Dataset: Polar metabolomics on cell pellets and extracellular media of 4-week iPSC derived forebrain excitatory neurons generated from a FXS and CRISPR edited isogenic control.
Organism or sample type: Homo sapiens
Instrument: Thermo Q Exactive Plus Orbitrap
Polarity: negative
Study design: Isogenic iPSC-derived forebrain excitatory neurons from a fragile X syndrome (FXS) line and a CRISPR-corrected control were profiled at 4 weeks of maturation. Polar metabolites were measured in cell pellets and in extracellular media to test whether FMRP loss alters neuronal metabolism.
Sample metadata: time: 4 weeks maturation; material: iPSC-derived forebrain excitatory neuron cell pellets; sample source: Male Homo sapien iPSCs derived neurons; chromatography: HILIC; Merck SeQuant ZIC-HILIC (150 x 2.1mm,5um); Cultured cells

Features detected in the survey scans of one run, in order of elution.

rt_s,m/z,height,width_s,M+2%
817,186.041,1.7e5,10,-
817,122.071,1.7e5,13,-
817,282.111,1.7e5,4,-
817,178.073,1.7e5,22,-
817,206.068,1.7e5,12,-
817,158.054,1.6e5,13,-
817,258.100,1.6e5,5,-
817,141.020,1.5e5,14,-
817,252.100,1.5e5,5,-
817,156.041,1.4e5,12,-
817,167.045,1.4e5,22,-
817,278.116,1.4e5,4,-
817,127.014,1.4e5,22,-
817,283.095,1.4e5,4,-
817,112.003,1.3e5,20,-
817,96.044,1.3e5,77,-
817,122.054,1.3e5,10,-
817,233.068,1.2e5,6,-
817,168.077,1.2e5,12,-
817,72.992,1.2e5,4,-
817,211.062,1.2e5,6,-
817,208.062,1.2e5,4,-
817,264.101,1.1e5,5,-
817,195.067,1.1e5,12,-
817,171.030,1.1e5,10,-
817,226.084,1.1e5,4,-
817,235.084,1.0e5,6,-
817,96.019,1.0e5,6,-
817,216.928,1.0e5,29,-
817,235.074,1.0e5,4,-
817,73.016,9.9e4,7,-
817,154.025,9.8e4,6,-
817,131.060,9.7e4,14,-
830,118.950,1.1e5,46,-
833,117.020,4.8e5,9,-
833,230.105,2.4e5,4,-
833,229.084,2.1e5,6,-
833,237.089,2.1e5,6,-
833,230.068,1.8e5,12,-
833,244.084,1.7e5,26,-
